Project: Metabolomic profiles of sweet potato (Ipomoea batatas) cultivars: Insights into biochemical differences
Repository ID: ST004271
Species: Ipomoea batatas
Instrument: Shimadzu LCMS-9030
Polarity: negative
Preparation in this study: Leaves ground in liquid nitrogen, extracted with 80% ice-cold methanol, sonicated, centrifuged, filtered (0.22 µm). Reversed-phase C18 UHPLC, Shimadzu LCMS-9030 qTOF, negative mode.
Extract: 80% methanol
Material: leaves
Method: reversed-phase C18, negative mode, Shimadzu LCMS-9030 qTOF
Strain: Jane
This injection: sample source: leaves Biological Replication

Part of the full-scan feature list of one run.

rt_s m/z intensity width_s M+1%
224 954.2076 9.5e2 6 -
224 757.1630 9.4e2 3 71
224 561.1261 3.2e3 7 37
224 709.1430 3.1e3 5 -
224 439.1253 3.0e3 2 22
224 975.2431 2.2e3 5 57
224 865.1837 1.9e3 6 58
224 499.1072 1.7e3 10 -
224 592.1270 1.5e3 2 -
224 675.1354 1.3e3 2 -
224 866.1977 1.2e3 2 -
224 553.2066 1.2e3 2 -
224 977.2040 1.2e3 7 -
224 610.1248 1.1e3 4 -
224 432.1964 1.1e3 4 -
224 425.1465 1.0e3 4 -
224 526.1154 1.0e3 2 63
224 955.2158 1.0e3 6 -
224 665.1750 9.9e2 2 -
224 780.1758 9.9e2 1 -
224 648.1580 9.8e2 2 -
224 567.1384 9.8e2 2 -
224 851.1967 9.5e2 1 -
224 357.2146 1.9e3 2 -
224 599.1473 1.8e3 2 49
224 691.1377 1.7e3 6 -
224 801.1875 1.6e3 6 -
224 598.1580 1.5e3 3 -
224 785.1604 1.5e3 5 -
224 523.1182 1.4e3 2 61
224 564.1799 1.2e3 4 -
224 647.1610 1.2e3 2 -
224 601.1235 1.2e3 4 -
224 385.1648 1.2e3 2 -
224 721.1571 1.2e3 3 -
224 719.1476 1.0e3 5 -
224 349.1870 1.0e3 3 -
224 588.1100 1.0e3 4 -
224 783.1824 1.0e3 4 -
224 413.1458 9.7e2 2 -
225 515.2809 3.4e3 1 -
225 498.1190 3.2e3 2 -
225 605.1526 2.2e3 3 -
225 753.1689 1.9e3 3 56
225 792.1681 1.6e3 4 -
225 895.1970 1.5e3 7 59
225 986.2241 1.5e3 2 73
225 721.1482 1.5e3 4 -
225 957.2310 1.3e3 4 52
225 889.1843 1.3e3 11 -
225 529.6202 1.2e3 4 -
225 433.2056 1.1e3 5 -
225 507.1517 9.9e2 4 -
225 569.1000 9.9e2 2 -
225 707.1622 3.1e3 3 50
225 530.1240 2.6e3 4 47
225 499.1208 1.9e3 1 -
225 297.0984 1.6e3 2 -
225 853.2252 1.1e3 4 -
225 793.2051 1.0e3 2 -
225 743.1682 9.4e2 1 -
225 383.1383 2.9e3 2 -
225 427.1826 2.8e3 2 -
225 881.1786 1.6e3 2 -
225 857.2181 1.1e3 2 -
225 821.2324 2.8e3 2 -
225 573.0569 2.0e3 4 38
225 819.2189 1.7e3 2 -
225 823.2436 9.9e2 2 -
225 627.1097 9.7e2 2 -
226 955.2507 1.9e3 2 -
226 515.5342 3.5e3 2 -
226 883.2304 1.6e3 5 82
226 873.1910 1.4e3 4 -
226 513.0288 1.1e3 2 -
226 519.1274 2.8e3 11 -
226 822.2275 1.8e3 2 71
226 517.4824 1.3e3 9 -
226 518.0253 1.2e3 6 -
226 738.1693 2.3e3 4 -
226 516.8743 2.3e3 9 -
226 335.0775 2.1e3 6 34
226 516.9559 1.7e3 9 -
226 352.9882 1.1e3 2 -
226 512.7372 1.2e3 3 -
226 518.7023 1.2e3 9 -
226 518.5746 1.0e3 9 -
226 512.8256 9.5e2 2 -
227 516.3430 3.5e3 7 88
227 517.5573 2.5e3 8 -
227 517.7314 2.3e3 7 43
227 518.2144 1.7e3 9 51
227 517.5155 1.6e3 6 -
227 517.8091 1.4e3 9 -
227 512.6772 1.0e3 2 138
227 517.8572 9.9e2 3 -
227 516.5560 3.8e3 9 63
227 516.7173 3.8e3 10 63
227 516.6918 3.7e3 9 -
227 257.0563 3.3e3 9 35
227 517.6733 2.3e3 9 49
227 518.2481 1.6e3 9 -
227 519.6621 1.2e3 2 -
227 513.0007 1.1e3 1 -
227 517.2050 2.3e3 9 93
227 516.9860 1.6e3 10 -
227 512.9482 1.4e3 3 -
227 514.0414 1.1e3 3 -
227 518.2745 1.0e3 8 -
227 517.9954 9.9e2 6 65
227 512.8114 9.8e2 2 -
227 514.8121 2.3e3 3 -
227 516.9304 1.8e3 4 144
227 353.1956 1.4e3 2 -
227 518.0745 1.3e3 9 -
227 518.1819 1.1e3 7 -
228 515.5150 3.8e3 8 -
228 517.6442 2.3e3 9 -
228 512.6372 9.7e2 3 -
228 516.0777 3.0e3 9 -
228 517.0184 2.7e3 9 -
228 512.7604 1.3e3 2 -
228 516.5028 3.8e3 10 -
228 517.5944 2.4e3 9 -
229 847.2478 9.9e2 9 -
229 821.1088 9.6e2 4 -
229 516.5290 3.2e3 9 -
229 517.7592 2.5e3 6 -
229 629.0496 2.1e3 8 -
229 513.1529 1.0e3 2 -
229 512.8992 9.7e2 2 -
229 179.0347 2.2e3 9 -
229 517.3421 1.3e3 2 -
229 135.0447 3.2e3 9 -
229 512.6292 1.2e3 2 -
229 519.0936 1.2e3 1 -
229 516.2351 3.8e3 10 -
229 467.1600 1.7e3 7 -
229 983.2882 1.7e3 5 61
230 518.6467 1.3e3 11 -
230 418.1663 1.2e3 3 -
230 512.6618 9.6e2 2 -
230 597.1019 3.3e3 11 -
230 805.2041 1.6e3 5 46
230 559.0639 1.0e3 6 -
230 628.0526 3.4e3 8 -
230 301.0355 2.6e3 5 18
230 355.0938 1.8e3 7 -
230 512.7164 1.5e3 3 -
230 516.8051 3.3e3 10 -
230 516.0269 1.9e3 3 -
230 517.2963 1.8e3 9 -
230 512.8678 1.3e3 2 -
231 516.2104 2.6e3 5 -
231 517.0913 2.4e3 9 -
231 558.0649 2.3e3 5 -
231 395.1504 1.5e3 2 -
231 693.2668 1.2e3 6 -
231 614.0966 3.7e3 11 44
231 493.0998 2.5e3 5 31
231 985.3014 2.0e3 5 47
231 515.5338 3.0e3 6 -
231 513.2032 1.5e3 3 -
231 739.1829 1.5e3 10 -
231 871.1825 1.3e3 2 -
231 805.0770 1.0e3 6 -
231 491.1201 2.3e3 5 35
231 353.1824 1.4e3 4 -
231 517.7846 1.3e3 9 -
231 291.0909 1.2e3 3 -
231 663.1756 1.1e3 3 -
231 439.1833 1.1e3 5 -
231 809.2194 1.9e3 5 -
231 753.0788 1.8e3 3 -
231 339.0514 1.4e3 6 -
231 551.0968 1.1e3 11 -
231 337.0566 1.1e3 3 -
231 367.0133 1.0e3 3 -
231 889.2133 9.5e2 3 -
232 469.1749 2.6e3 4 30
232 983.1218 2.7e3 3 48
232 483.0069 1.2e3 5 -
232 814.2215 1.1e3 5 -
232 598.1066 1.1e3 13 -
232 602.2834 1.6e3 3 -
232 979.2176 1.3e3 4 64
232 693.3049 1.1e3 3 -
232 512.9786 1.0e3 2 -
232 609.1474 3.7e3 6 38
232 693.2819 1.6e3 3 -
232 973.2057 1.1e3 3 -
232 262.1120 1.0e3 5 -
233 602.2521 2.4e3 2 31
233 415.1282 1.1e3 4 -
233 439.0891 2.6e3 5 -
233 513.1629 2.2e3 7 -
233 699.0952 2.1e3 5 40
233 173.0452 1.6e3 4 -
233 871.2150 9.4e2 2 -
233 755.1776 9.4e2 4 -
233 505.0997 3.3e3 6 32
233 549.0899 1.4e3 7 37
234 805.1673 2.6e3 5 47
234 396.1025 2.0e3 4 -
234 354.0212 1.1e3 2 -
234 515.6824 3.2e3 2 -
234 899.2266 2.7e3 4 56
234 601.6399 1.1e3 1 -
234 725.1731 1.8e3 5 -
234 542.3209 1.2e3 5 -
235 367.1061 3.6e3 6 20
235 515.4364 2.1e3 1 -
235 821.1064 2.0e3 3 47
235 515.7332 1.9e3 3 -
235 405.1825 1.9e3 10 -
235 737.0827 1.6e3 3 51
235 611.1176 1.2e3 9 -
235 863.1703 2.3e3 7 -
235 922.4071 1.7e3 3 -
235 433.2086 1.3e3 7 -
235 935.2305 2.0e3 3 -
235 509.0878 1.8e3 5 -
235 607.1313 1.5e3 5 -
235 945.2731 1.1e3 5 71
235 241.0018 1.1e3 2 -
235 306.9764 1.0e3 4 -
235 623.1044 9.8e2 7 -
235 923.3788 2.7e3 2 -
235 339.1088 2.4e3 6 19
235 933.3043 9.7e2 4 -
236 225.0225 1.3e3 5 -
236 937.2108 1.1e3 3 -
236 871.1746 1.0e3 9 -
236 943.1990 9.4e2 5 -
236 865.1801 1.7e3 6 -
236 882.2930 1.6e3 2 -
236 936.2335 1.3e3 3 -
236 406.4310 9.5e2 3 -
236 405.3125 2.0e3 3 34
236 922.3571 1.9e3 3 -
236 895.1436 1.6e3 4 49
236 864.1749 1.3e3 8 -
236 406.0088 1.2e3 2 -
236 839.1705 1.0e3 3 -
236 815.2069 2.3e3 9 45
236 923.3506 2.0e3 3 -
236 406.1856 1.6e3 3 -
236 903.1087 1.1e3 6 58
236 417.1772 3.3e3 5 -
236 284.9706 2.0e3 2 -
236 601.2317 1.7e3 4 -
236 959.2784 1.5e3 5 -
236 405.4153 1.2e3 2 -
236 769.1962 1.0e3 7 -
237 408.0887 3.2e3 5 26
237 955.2924 2.3e3 4 51
237 487.1255 2.0e3 7 30
237 305.9830 1.1e3 5 -
237 405.6242 1.1e3 2 -
237 519.2397 1.1e3 1 -
237 516.3951 1.0e3 4 -
237 767.1852 3.1e3 8 -
237 516.0292 2.3e3 4 -
237 915.2042 2.2e3 4 47
237 881.2962 2.1e3 4 -
237 405.5109 1.3e3 3 39
237 512.0942 1.1e3 3 -
237 921.3765 2.6e3 1 -
237 543.1327 1.9e3 3 -
237 585.2225 1.1e3 7 -
237 461.2043 1.1e3 4 -
237 602.2527 1.0e3 1 -
237 193.3617 2.3e3 4 -
237 461.1098 1.9e3 5 -
237 721.1453 1.7e3 10 -
237 193.5184 1.5e3 4 -
237 193.4744 1.5e3 4 -
237 855.1795 1.2e3 3 -
237 999.2378 1.0e3 4 -
237 194.3264 9.4e2 6 -
238 193.3434 2.7e3 5 -
238 388.1124 2.0e3 4 -
238 675.1363 1.8e3 11 -
238 193.5678 1.8e3 5 -
238 515.0773 1.5e3 4 -
238 407.1919 1.3e3 3 -
238 193.4877 1.3e3 5 -
238 515.6482 1.2e3 4 -
238 373.1507 1.2e3 4 -
238 134.0361 2.5e3 7 -
238 132.9976 2.5e3 2 -
238 515.3713 1.7e3 2 81
238 193.7008 1.5e3 4 -
238 573.0674 1.4e3 4 -
238 475.2191 1.1e3 5 -
238 723.1578 3.2e3 15 -
238 539.1001 2.9e3 5 -
238 134.0047 2.9e3 5 -
238 193.3772 2.8e3 4 -
238 498.1414 1.9e3 5 -
238 193.4453 1.8e3 4 -
238 193.4253 1.6e3 5 -
238 193.2923 1.5e3 4 -
238 707.2863 1.3e3 3 -
238 898.2156 1.1e3 4 -
238 193.7502 1.1e3 3 -
238 193.6863 1.1e3 4 -
238 453.0927 9.9e2 4 -
238 313.0722 9.4e2 10 -
238 603.1754 3.0e3 4 -
238 559.1443 2.7e3 6 -
238 193.2745 2.4e3 5 -
238 507.1511 1.9e3 5 43
238 543.1236 1.9e3 5 -
238 451.0712 1.8e3 4 -
238 193.6675 1.4e3 5 -
238 871.2050 1.3e3 2 -
238 221.0853 1.1e3 5 -
238 440.0207 1.0e3 5 -
239 193.4124 2.0e3 4 -
239 514.9895 1.6e3 4 -
239 449.2033 1.1e3 4 -
239 291.0448 9.4e2 4 -
239 515.2525 2.0e3 3 -
239 306.0987 1.9e3 5 -
239 193.3243 1.9e3 5 -
239 897.2095 1.6e3 11 -
239 551.1205 1.5e3 5 -
239 527.0511 1.4e3 5 -
239 531.1461 1.2e3 3 -
239 194.2579 9.9e2 6 -
239 497.1098 2.8e3 5 36
239 132.9921 2.7e3 2 -
239 693.2789 2.0e3 7 48
239 353.0671 2.0e3 4 -
239 873.1912 1.6e3 5 -
239 851.1648 1.5e3 6 52
239 924.2155 1.4e3 2 -
239 503.1213 1.4e3 10 -
239 513.2085 1.3e3 2 -
239 515.9552 1.3e3 3 -
239 625.1234 1.2e3 7 -
239 493.1753 1.1e3 2 -
239 830.2252 1.1e3 10 -
239 193.6494 9.8e2 4 -
239 781.2030 2.4e3 5 -
239 477.1047 2.1e3 5 -
239 193.5013 1.7e3 4 -
239 855.1858 1.3e3 16 -
239 679.2618 1.0e3 2 -
240 327.0875 2.6e3 4 -
240 395.0083 2.4e3 4 -
240 647.1417 2.0e3 8 50
240 514.6144 1.9e3 14 -
240 264.0990 1.5e3 4 -
240 678.3000 1.4e3 3 -
240 515.0171 2.4e3 2 83
240 515.3614 2.3e3 2 -
240 611.1777 1.8e3 8 38
240 515.9811 1.8e3 5 -
240 783.2012 1.4e3 3 -
240 690.1472 1.2e3 10 -
240 782.2059 1.1e3 4 -
240 691.1326 3.5e3 9 -
240 829.2208 2.3e3 7 -
240 515.8999 1.9e3 1 -
240 515.7987 1.7e3 4 -
240 710.1768 1.5e3 13 -
240 193.3950 1.4e3 2 -
240 674.1265 1.2e3 9 -
240 899.2065 9.9e2 7 -
240 825.2240 1.4e3 5 -
240 699.1361 1.0e3 5 -
241 715.1300 2.1e3 8 49
241 493.1426 1.6e3 5 -
241 547.2402 1.6e3 4 -
241 580.1461 1.4e3 7 -
241 515.4761 1.0e3 3 -
241 502.2665 9.6e2 5 -
241 641.2251 2.1e3 3 47
241 349.1505 2.0e3 5 -
241 513.2172 1.9e3 2 -
241 779.1493 1.7e3 8 -
241 515.3144 1.4e3 8 -
241 447.1676 1.3e3 3 -
241 999.2811 1.1e3 3 -
241 497.3354 3.3e3 4 -
241 515.8676 2.0e3 1 42
241 431.1359 1.7e3 6 -
241 692.1370 1.7e3 6 -
241 515.3415 1.2e3 3 -
241 457.1717 1.0e3 6 -
241 449.1833 2.4e3 5 -
241 679.2633 1.7e3 7 38
241 517.5959 9.8e2 1 -
241 587.2373 9.7e2 7 -
242 676.1463 1.9e3 8 -
242 615.1067 1.2e3 3 -
242 134.0077 1.2e3 1 -
242 886.1956 1.1e3 11 -
